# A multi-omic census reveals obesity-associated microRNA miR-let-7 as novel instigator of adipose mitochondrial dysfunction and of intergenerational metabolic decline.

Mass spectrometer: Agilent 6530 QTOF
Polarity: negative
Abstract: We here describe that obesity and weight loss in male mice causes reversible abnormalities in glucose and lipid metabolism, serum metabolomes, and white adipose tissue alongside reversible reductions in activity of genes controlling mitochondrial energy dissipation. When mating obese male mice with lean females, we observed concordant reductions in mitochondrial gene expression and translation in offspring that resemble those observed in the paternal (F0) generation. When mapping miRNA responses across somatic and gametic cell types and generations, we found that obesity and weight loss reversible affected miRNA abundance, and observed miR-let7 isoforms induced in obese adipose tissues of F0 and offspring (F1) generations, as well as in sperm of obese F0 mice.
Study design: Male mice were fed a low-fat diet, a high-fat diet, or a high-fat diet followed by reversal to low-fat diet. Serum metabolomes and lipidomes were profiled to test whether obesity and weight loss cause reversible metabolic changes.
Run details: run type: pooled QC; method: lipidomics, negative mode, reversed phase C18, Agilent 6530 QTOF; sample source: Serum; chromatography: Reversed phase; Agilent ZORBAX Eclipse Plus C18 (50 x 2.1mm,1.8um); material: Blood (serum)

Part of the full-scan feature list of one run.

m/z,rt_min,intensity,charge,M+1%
320.9972,1.51,6.7e2,-,-
311.1665,1.56,6.7e2,-,-
331.1874,1.61,9.2e2,-,-
551.0305,1.61,6.7e2,-,-
130.9434,1.61,5.3e2,-,-
785.0087,1.61,4.1e2,-,-
585.3471,1.66,1.3e3,1,34
389.1930,1.66,1.0e3,-,-
113.1004,1.66,9.6e2,-,-
213.1847,1.66,9.3e2,-,-
283.0375,1.66,6.8e2,-,-
334.0731,1.66,4.7e2,-,-
478.9882,1.66,4.4e2,-,-
195.9938,1.66,4.0e2,-,-
233.0258,1.67,1.2e3,-,-
96.9669,1.67,5.4e2,-,-
448.1735,1.67,4.9e2,-,-
413.2954,1.67,4.6e2,-,-
449.1528,1.67,4.6e2,-,-
381.2357,1.67,5.4e2,-,-
667.3595,1.67,5.0e2,-,-
118.9700,1.67,4.6e2,-,-
197.9619,1.73,1.2e3,-,-
159.9761,1.73,1.0e3,-,-
282.2513,1.73,7.4e2,-,-
703.0038,1.73,5.4e2,-,-
300.0077,1.78,1.1e3,-,-
1034.2352,1.78,1.1e3,-,-
423.2717,1.78,9.1e2,-,-
134.8651,1.78,9.1e2,-,-
159.9787,1.78,8.4e2,-,-
219.0040,1.78,8.0e2,-,-
376.1025,1.78,7.9e2,-,-
1034.3373,1.78,7.4e2,-,-
422.1467,1.78,6.8e2,-,-
215.0360,1.78,4.5e2,-,-
687.4184,1.78,5.6e2,-,-
388.0274,1.78,5.3e2,-,-
249.9742,1.78,4.5e2,-,-
423.1477,1.79,8.1e2,-,-
419.2499,1.79,5.5e2,-,-
134.0483,1.79,4.7e2,-,-
160.0606,1.79,4.1e2,-,-
709.0274,1.79,4.0e2,-,-
500.1771,1.79,7.1e2,-,-
401.1345,1.80,1.2e3,-,-
321.0032,1.80,5.5e2,-,-
179.0140,1.80,4.5e2,-,-
197.0512,1.80,8.9e2,-,-
314.9743,1.80,5.0e2,-,-
764.4425,1.80,4.7e2,-,-
1008.3569,1.80,4.0e2,-,-
209.0051,1.80,6.9e2,-,-
220.9308,1.80,4.2e2,-,-
221.0239,1.81,1.4e3,-,-
306.0248,1.81,1.1e3,-,-
301.0047,1.81,1.0e3,-,-
155.0049,1.81,8.2e2,-,-
430.1567,1.81,6.0e2,-,-
359.0015,1.81,5.8e2,-,-
986.3779,1.81,5.6e2,-,-
431.1788,1.81,5.6e2,-,-
911.3917,1.81,4.9e2,-,-
179.0565,1.83,1.1e3,-,-
292.0275,1.83,1.1e3,-,-
253.0331,1.83,8.3e2,-,-
181.0072,1.83,7.5e2,-,-
183.0026,1.83,6.1e2,-,-
447.2019,1.83,5.2e2,-,-
586.3715,1.83,5.2e2,-,-
383.1747,1.83,4.5e2,-,-
501.2635,1.83,4.4e2,-,-
186.0369,1.83,4.2e2,-,-
358.2982,1.85,1.4e3,-,-
224.0238,1.85,1.2e3,-,-
475.2096,1.85,1.2e3,-,-
150.9986,1.85,1.2e3,-,-
1269.7508,1.85,9.5e2,1,69
568.3588,1.85,9.3e2,-,-
269.0938,1.85,7.9e2,-,-
642.3986,1.85,7.8e2,-,-
283.0323,1.85,7.7e2,-,-
905.3732,1.85,6.6e2,-,-
561.3344,1.85,5.6e2,-,-
220.0844,1.85,5.5e2,-,-
1351.7486,1.85,5.4e2,-,-
724.3844,1.85,5.2e2,-,-
1263.7261,1.85,4.8e2,-,-
203.1027,1.85,3.9e2,-,-
358.2945,1.87,1.2e3,-,-
822.3722,1.87,1.2e3,1,61
643.3898,1.87,8.9e2,-,-
463.2842,1.87,8.5e2,-,-
269.0897,1.87,7.8e2,-,-
612.3882,1.87,6.7e2,-,-
337.2301,1.87,6.1e2,-,-
497.2976,1.87,5.8e2,-,-
823.3657,1.87,5.0e2,-,-
447.0435,1.87,4.3e2,-,-
297.0814,1.87,4.0e2,-,-
556.3291,1.93,8.1e2,1,55
373.0139,1.93,7.2e2,-,-
240.9733,1.93,5.9e2,-,-
212.1001,1.93,4.5e2,-,-
437.2899,1.93,1.3e3,-,-
461.2899,1.93,8.3e2,-,-
904.3723,1.93,8.0e2,-,-
419.2476,1.93,7.5e2,-,-
236.9723,1.93,4.7e2,-,-
762.3521,1.94,5.6e2,-,-
96.9666,1.94,5.3e2,-,-
377.0938,1.94,5.0e2,-,-
792.8547,1.94,4.4e2,-,-
844.3571,1.94,4.3e2,-,-
121.0318,1.96,8.9e2,-,-
340.1231,1.96,8.5e2,-,-
305.2148,1.96,7.9e2,-,-
520.9095,1.96,6.7e2,-,-
277.1839,1.96,6.4e2,-,-
375.1796,1.96,6.2e2,-,-
482.1510,1.96,5.7e2,-,-
1036.9839,1.96,4.2e2,-,-
481.1678,1.96,3.9e2,-,-
291.1992,1.98,8.2e2,-,-
382.0114,1.98,6.0e2,-,-
303.0016,1.98,5.7e2,-,-
203.0268,1.98,4.8e2,-,-
118.9717,1.98,4.1e2,-,-
506.3250,1.98,4.0e2,-,-
490.2784,1.98,3.9e2,-,-
181.0079,1.98,6.0e2,-,-
345.0704,1.98,5.8e2,-,-
241.2217,1.98,5.6e2,-,-
417.0392,1.98,4.7e2,-,-
299.1997,1.99,1.1e3,-,-
301.0023,1.99,8.4e2,-,-
217.1588,1.99,6.2e2,-,-
720.4095,1.99,5.6e2,-,-
321.0053,1.99,5.0e2,-,-
374.9931,1.99,1.3e3,-,-
202.0324,1.99,5.5e2,-,-
483.1366,1.99,5.1e2,-,-
238.9934,1.99,4.8e2,-,-
180.9714,1.99,4.2e2,-,-
378.0941,1.99,4.2e2,-,-
294.1797,1.99,4.0e2,-,-
157.1230,2.00,6.5e2,-,-
226.9779,2.00,4.1e2,-,-
240.9722,2.00,6.0e2,-,-
580.3607,2.00,5.3e2,-,-
334.0740,2.00,5.0e2,-,-
511.3602,2.00,4.7e2,-,-
341.1108,2.00,1.4e3,-,-
219.0026,2.00,9.6e2,-,-
239.2005,2.00,9.5e2,-,-
430.1533,2.00,6.7e2,-,-
160.9766,2.00,4.7e2,-,-
388.0324,2.00,4.6e2,-,-
422.1384,2.01,8.3e2,-,-
421.2565,2.01,5.9e2,-,-
449.1532,2.01,5.5e2,-,-
146.9762,2.01,5.2e2,-,-
464.0104,2.01,5.0e2,-,-
629.1924,2.01,4.2e2,-,-
301.0079,2.01,7.3e2,-,-
197.0515,2.01,7.1e2,-,-
321.2065,2.01,4.2e2,-,-
643.3839,2.01,4.0e2,-,-
551.0323,2.02,7.2e2,-,-
269.2462,2.02,5.0e2,-,-
143.0241,2.04,1.3e3,-,-
233.0275,2.04,1.1e3,-,-
400.1502,2.04,1.0e3,-,-
500.1725,2.06,7.9e2,-,-
422.1459,2.06,7.2e2,-,-
283.0360,2.06,6.7e2,-,-
690.3951,2.06,4.5e2,-,-
266.1491,2.06,4.5e2,-,-
174.0021,2.10,1.4e3,-,-
240.0601,2.10,1.2e3,-,-
217.1224,2.10,1.1e3,-,-
423.1496,2.10,9.1e2,-,-
631.1981,2.10,9.1e2,-,-
363.1777,2.10,8.8e2,-,-
599.3626,2.10,8.5e2,-,-
358.9953,2.10,7.9e2,-,-
128.0334,2.10,5.0e2,-,-
483.1548,2.10,4.6e2,-,-
385.1915,2.12,1.1e3,-,-
555.2100,2.12,9.6e2,-,-
224.0265,2.12,8.8e2,-,-
325.1815,2.12,8.8e2,-,-
219.0074,2.12,7.5e2,-,-
96.9686,2.12,6.7e2,-,-
396.9849,2.12,3.9e2,-,-
151.0013,2.14,1.0e3,-,-
179.0550,2.14,8.3e2,-,-
549.1942,2.14,6.4e2,-,-
965.9917,2.14,6.3e2,-,-
478.9853,2.14,5.4e2,-,-
347.1462,2.14,5.2e2,-,-
430.1603,2.14,4.1e2,-,-
384.3117,2.16,1.3e3,-,-
388.0262,2.16,5.7e2,-,-
693.1994,2.16,4.5e2,-,-
225.0056,2.16,1.3e3,-,-
620.9991,2.16,8.2e2,-,-
482.1459,2.16,6.6e2,-,-
101.0034,2.17,1.2e3,-,-
282.2520,2.17,7.3e2,-,-
653.4015,2.17,5.0e2,-,-
447.2013,2.17,4.7e2,-,-
376.1015,2.17,1.3e3,-,-
134.8654,2.17,1.1e3,-,-
373.0064,2.17,5.6e2,-,-
180.9711,2.17,4.8e2,-,-
417.0324,2.17,4.7e2,-,-
154.9996,2.19,8.2e2,-,-
121.0347,2.19,6.3e2,-,-
195.9935,2.19,5.5e2,-,-
365.0258,2.19,4.9e2,-,-
490.2762,2.19,4.2e2,-,-
382.0093,2.21,4.4e2,-,-
142.1173,2.21,4.1e2,-,-
113.0733,2.22,1.4e3,-,-
197.9647,2.22,1.3e3,-,-
233.0266,2.22,9.6e2,-,-
217.1625,2.22,7.4e2,-,-
463.2927,2.22,5.8e2,-,-
430.1535,2.22,5.1e2,-,-
464.0150,2.22,5.0e2,-,-
132.8675,2.22,7.8e2,-,-
475.2128,2.22,6.8e2,-,-
203.1027,2.22,6.3e2,-,-
299.2585,2.23,1.1e3,-,-
138.0203,2.23,8.4e2,-,-
422.1353,2.23,8.0e2,-,-
448.1753,2.23,6.9e2,-,-
146.9692,2.23,6.6e2,-,-
209.0073,2.23,6.6e2,-,-
477.3056,2.23,5.8e2,-,-
311.1707,2.23,5.4e2,-,-
224.0284,2.23,1.0e3,-,-
489.2819,2.23,9.9e2,-,-
181.0724,2.23,6.7e2,-,-
300.0097,2.23,6.6e2,-,-
202.0292,2.23,6.3e2,-,-
171.1358,2.23,5.9e2,-,-
456.9950,2.25,1.1e3,-,-
401.1358,2.25,7.7e2,-,-
373.0121,2.25,6.8e2,-,-
517.2025,2.27,5.2e2,-,-
377.0936,2.27,4.7e2,-,-
161.0491,2.27,4.1e2,-,-
353.2029,2.29,1.1e3,-,-
523.2253,2.29,8.0e2,-,-
305.2153,2.29,7.6e2,-,-
1647.9865,2.29,6.2e2,-,-
358.9944,2.29,6.2e2,-,-
584.3756,2.29,4.7e2,-,-
217.1217,2.35,1.1e3,-,-
253.0315,2.35,7.5e2,-,-
482.1551,2.35,5.6e2,-,-
441.0001,2.35,5.6e2,-,-
413.1922,2.35,5.2e2,-,-
785.0074,2.35,4.8e2,-,-
633.0324,2.35,4.4e2,-,-
170.9445,2.35,4.4e2,-,-
490.2825,2.35,4.3e2,-,-
233.0298,2.35,9.0e2,-,-
435.2062,2.35,6.5e2,-,-
555.3321,2.35,5.7e2,-,-
703.0008,2.35,5.4e2,-,-
478.9801,2.35,4.4e2,-,-
197.9630,2.36,1.1e3,-,-
160.9744,2.36,5.4e2,-,-
431.1677,2.36,4.5e2,-,-
585.3418,2.37,6.0e2,-,-
351.1944,2.44,1.4e3,-,-
321.2066,2.44,1.3e3,-,-
639.4016,2.44,1.1e3,-,-
311.1765,2.44,1.0e3,-,-
471.1913,2.44,1.0e3,-,-
1174.2222,2.44,7.7e2,-,-
983.0089,2.44,7.1e2,-,-
197.0470,2.44,6.1e2,-,-
739.2208,2.44,5.8e2,-,-
578.3304,2.44,5.4e2,-,-
313.1705,2.44,4.3e2,-,-
629.3126,2.47,1.2e3,-,-
291.2002,2.47,8.7e2,-,-
601.2814,2.47,8.1e2,-,-
821.2184,2.47,6.5e2,-,-
352.2065,2.47,5.8e2,-,-
347.1466,2.47,4.9e2,-,-
363.2443,2.47,4.2e2,-,-
187.0934,2.47,4.0e2,-,-
655.4224,2.52,1.2e3,1,41
119.1531,2.52,1.1e3,-,-
335.0306,2.52,5.5e2,-,-
397.2258,2.56,9.4e2,-,-
358.9970,2.56,7.8e2,-,-
403.1243,2.56,6.4e2,-,-
431.1811,2.56,6.4e2,-,-
401.1255,2.56,5.9e2,-,-
377.0875,2.56,5.3e2,-,-
59.0986,2.56,1.0e3,-,-
234.9772,2.56,6.0e2,-,-
232.9740,2.57,1.0e3,-,-
430.1609,2.57,5.3e2,-,-
284.2664,2.57,4.4e2,-,-
118.9689,2.57,4.3e2,-,-
294.1791,2.57,4.1e2,-,-
160.9765,2.57,4.0e2,-,-
353.2020,2.59,1.3e3,-,-
158.9381,2.59,1.1e3,-,-
113.0991,2.59,7.8e2,-,-
209.0029,2.59,7.6e2,-,-
146.9744,2.59,5.1e2,-,-
352.2127,2.59,4.7e2,-,-
195.9903,2.59,4.5e2,-,-
224.0243,2.61,1.2e3,-,-
233.0300,2.61,9.8e2,-,-
539.0001,2.61,6.6e2,-,-
203.0304,2.61,4.6e2,-,-
314.9743,2.61,4.3e2,-,-
444.3291,2.61,4.1e2,-,-
134.8629,2.65,8.4e2,-,-
381.2284,2.65,7.7e2,-,-
1034.3273,2.65,7.4e2,-,-
475.2114,2.65,6.3e2,-,-
181.0728,2.65,5.4e2,-,-
202.0341,2.65,5.2e2,-,-
305.2151,2.71,1.4e3,-,-
621.0018,2.71,6.3e2,-,-
221.0093,2.71,6.0e2,-,-
982.9956,2.71,5.8e2,-,-
397.2310,2.73,9.5e2,-,-
325.1823,2.73,7.3e2,-,-
778.5267,2.75,9.2e2,-,-
219.0091,2.75,6.9e2,-,-
388.0326,2.75,5.6e2,-,-
321.0009,2.75,5.4e2,-,-
421.2504,2.78,1.1e3,-,-
689.2452,2.78,1.0e3,-,-
872.4980,2.78,5.3e2,-,-
347.1489,2.78,4.4e2,-,-
463.2095,2.81,1.4e3,-,-
495.3649,2.81,1.2e3,-,-
1200.2295,2.81,9.2e2,-,-
677.4492,2.81,8.8e2,-,-
820.5222,2.81,8.8e2,-,-
655.2429,2.81,7.5e2,-,-
579.2153,2.81,6.1e2,-,-
848.5310,2.81,6.1e2,-,-
297.2410,2.81,4.9e2,-,-
759.4578,2.81,4.9e2,-,-
483.1271,2.81,4.8e2,-,-
521.2192,2.83,7.6e2,-,-
729.4468,2.83,6.6e2,-,-
451.3395,2.83,5.5e2,-,-
269.2448,2.86,1.3e3,-,-
119.1534,2.86,1.0e3,-,-
157.1209,2.86,6.6e2,-,-
475.2125,2.86,6.5e2,-,-
485.2752,2.86,4.9e2,-,-
965.9981,2.86,4.2e2,-,-
300.0077,2.90,6.7e2,-,-
508.3533,2.95,9.0e2,-,-
335.0340,2.95,7.0e2,-,-
636.4196,2.95,6.1e2,-,-
297.0727,2.95,5.4e2,-,-
240.9781,2.95,4.9e2,-,-
576.4303,3.00,6.4e2,-,-
688.4134,3.00,6.2e2,-,-
669.4181,3.00,5.7e2,-,-
517.2171,3.00,1.1e3,-,-
685.4345,3.00,9.6e2,-,-
735.4615,3.00,9.4e2,-,-
179.0564,3.00,9.1e2,-,-
639.4553,3.00,8.4e2,-,-
352.2170,3.00,7.7e2,-,-
219.0048,3.00,6.3e2,-,-
269.0901,3.00,4.9e2,-,-
174.0001,3.01,1.2e3,-,-
493.2542,3.01,1.2e3,-,-
454.1169,3.01,1.1e3,-,-
741.2342,3.01,9.9e2,-,-
555.2134,3.01,8.6e2,-,-
937.4515,3.01,8.4e2,-,-
430.1548,3.01,8.3e2,-,-
490.2796,3.01,8.2e2,-,-
473.2724,3.01,7.5e2,-,-
340.1257,3.01,7.4e2,-,-
767.4409,3.01,6.1e2,-,-
715.4426,3.01,5.3e2,-,-
569.2287,3.01,5.2e2,-,-
931.4428,3.01,5.2e2,-,-
1025.4727,3.01,4.7e2,-,-
956.9741,3.01,4.5e2,-,-
